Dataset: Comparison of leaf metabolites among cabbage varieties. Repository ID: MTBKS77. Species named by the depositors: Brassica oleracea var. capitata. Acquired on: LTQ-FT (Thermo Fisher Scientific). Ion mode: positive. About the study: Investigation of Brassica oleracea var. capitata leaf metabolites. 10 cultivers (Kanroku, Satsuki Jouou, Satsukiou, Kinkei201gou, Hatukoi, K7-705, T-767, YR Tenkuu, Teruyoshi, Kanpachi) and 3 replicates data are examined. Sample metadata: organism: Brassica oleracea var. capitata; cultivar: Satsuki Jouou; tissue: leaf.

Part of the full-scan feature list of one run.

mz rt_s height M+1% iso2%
540.612 586 2.4e4 - -
551.351 586 2.2e4 - -
382.029 586 1.0e4 - -
810.453 586 5.3e3 - -
610.210 589 1.2e4 - -
324.207 589 1.1e4 - -
236.184 591 2.9e4 - -
381.035 591 1.3e4 - -
1119.648 591 6.6e3 - -
469.339 591 4.5e3 - -
469.353 593 3.0e4 - -
612.207 593 1.5e4 - -
1139.651 593 8.7e3 - -
1121.730 593 7.7e3 - -
810.954 593 5.3e3 - -
1146.752 595 1.7e4 62 -
249.206 599 1.6e4 - -
198.185 599 8.8e3 - -
1495.809 602 2.5e4 - -
308.000 604 1.0e4 - -
223.470 604 8.2e3 - -
607.265 604 7.9e3 - -
377.059 606 4.1e4 - -
360.042 606 3.9e4 - -
382.029 607 1.4e4 - -
195.087 607 9.8e3 - -
379.038 611 3.9e4 - -
294.264 611 8.9e3 - -
409.019 613 3.0e4 - -
230.990 613 2.0e4 - -
438.968 613 7.6e3 - -
210.059 616 4.6e4 24 -
210.058 616 3.7e4 20 -
234.061 616 3.5e4 - -
402.084 616 2.4e4 - -
385.061 616 2.2e4 - -
631.007 616 2.1e4 - -
786.142 616 2.0e4 - -
402.077 616 1.9e4 - -
906.428 616 1.8e4 90 -
381.035 616 1.7e4 - -
193.034 616 1.3e4 - -
309.997 616 9.5e3 - -
599.057 618 2.1e4 - -
629.999 618 1.2e4 - -
437.960 618 1.0e4 - -
308.000 618 8.6e3 - -
1101.765 618 7.2e3 - -
906.376 618 6.9e3 - -
612.289 618 6.9e3 - -
609.234 618 5.3e3 - -
391.284 622 1.2e4 - -
811.901 622 6.5e3 - -
438.990 624 4.6e3 - -
329.006 626 9.8e3 - -
308.091 626 7.2e3 - -
224.185 631 1.3e4 - -
610.305 631 4.8e3 - -
611.263 631 4.8e3 - -
611.277 632 5.2e3 - -
236.184 634 2.9e4 - -
1104.705 634 9.2e3 - -
811.878 634 5.4e3 - -
540.612 636 3.5e4 - -
541.281 636 1.2e4 - -
198.185 636 9.2e3 - -
812.418 638 8.9e3 - -
249.206 640 1.6e4 - -
380.036 643 9.6e3 - -
607.264 643 8.2e3 - -
382.029 645 1.1e4 - -
223.470 647 5.9e3 - -
332.134 649 5.1e4 - -
259.091 649 1.1e4 - -
171.076 651 4.6e4 - -
332.131 651 1.0e4 - -
171.077 651 9.6e3 - -
171.074 651 9.2e3 - -
332.126 651 8.9e3 - -
259.087 651 8.8e3 - -
381.035 654 1.6e4 - -
811.376 654 1.4e4 - -
308.000 654 9.7e3 - -
834.908 654 7.6e3 - -
810.954 656 5.5e3 - -
818.913 660 1.0e4 - -
381.035 662 1.7e4 - -
307.081 668 3.6e4 44 -
551.351 668 2.2e4 - -
223.107 668 6.8e3 - -
811.903 670 8.6e3 - -
195.087 670 7.9e3 - -
168.015 671 1.5e4 - -
209.041 671 1.5e4 - -
611.214 671 9.3e3 - -
308.269 673 5.5e3 - -
266.232 675 3.2e4 - -
470.356 675 1.8e4 - -
612.289 675 8.4e3 - -
1121.733 675 6.5e3 - -
812.420 675 5.5e3 - -
657.265 675 4.6e3 - -
308.091 677 8.6e3 - -
1140.655 677 6.0e3 - -
266.233 679 2.4e4 - -
307.077 679 2.1e4 20 -
249.206 679 1.6e4 - -
810.938 679 1.0e4 - -
334.149 679 1.0e4 - -
376.046 679 9.1e3 - -
613.135 679 6.9e3 - -
1123.676 682 1.6e4 - -
198.185 682 1.2e4 - -
382.029 682 1.1e4 - -
182.081 682 1.1e4 - -
541.281 682 9.4e3 - -
1119.647 682 7.9e3 - -
1118.764 682 4.6e3 - -
391.284 684 1.1e4 - -
195.087 684 8.5e3 - -
307.087 684 8.0e3 - -
613.211 686 5.9e3 - -
1124.679 688 1.0e4 - -
609.234 688 4.5e3 - -
469.353 690 3.9e4 - -
173.128 692 3.7e4 - -
236.184 692 3.0e4 - -
551.853 692 1.3e4 - -
249.206 692 1.2e4 - -
308.000 695 9.2e3 - -
198.185 695 8.5e3 - -
195.087 697 9.2e3 - -
812.417 697 7.6e3 - -
223.472 697 6.8e3 - -
612.185 697 4.4e3 - -
755.062 699 1.3e4 - -
182.081 701 1.3e4 - -
173.129 703 1.5e4 - -
223.108 703 1.1e4 - -
641.270 703 9.4e3 - -
173.126 705 2.3e4 - -
263.142 706 5.0e4 - -
751.068 706 8.7e3 - -
308.000 706 8.6e3 - -
379.029 706 8.5e3 - -
469.353 709 3.0e4 - -
1233.793 709 1.4e4 - -
1102.621 709 7.2e3 - -
540.612 711 3.9e4 - -
236.184 711 2.9e4 - -
381.035 711 1.6e4 - -
324.207 711 1.2e4 - -
149.074 711 9.5e3 - -
811.403 713 1.8e4 - -
1119.647 715 5.5e3 - -
1146.752 717 2.0e4 61 -
610.210 717 2.0e4 - -
378.043 717 1.2e4 - -
379.038 719 3.9e4 - -
612.208 721 2.4e4 - -
132.101 724 2.9e4 - -
541.280 724 1.6e4 - -
380.300 725 4.3e4 - -
132.101 725 2.8e4 - -
810.436 725 1.6e4 - -
235.182 727 1.6e4 - -
1232.791 729 4.6e4 91 -
1495.807 729 3.4e4 - -
282.136 729 3.3e4 - -
1101.616 729 1.3e4 - -
236.184 732 2.8e4 - -
182.079 732 2.1e4 - -
319.150 734 2.1e4 - -
381.035 734 1.8e4 - -
282.131 734 1.3e4 - -
810.937 734 1.0e4 - -
377.032 737 1.5e4 - -
379.030 737 8.4e3 - -
297.039 738 2.8e4 - -
235.176 740 2.8e4 - -
266.232 740 2.1e4 - -
1124.682 740 1.5e4 - -
379.038 742 4.1e4 - -
1120.728 744 1.8e4 - -
1147.757 744 1.6e4 - -
469.353 746 3.1e4 - -
164.073 746 2.5e4 - -
811.401 746 2.2e4 - -
753.065 747 1.5e4 - -
810.900 750 4.5e4 - -
384.220 750 3.0e4 - -
380.299 750 2.2e4 - -
382.029 750 1.4e4 - -
641.270 750 1.0e4 - -
610.295 750 9.7e3 - -
636.245 752 3.6e4 - -
384.213 752 2.3e4 - -
381.035 752 2.1e4 - -
223.472 752 1.5e4 - -
173.129 753 5.1e4 - -
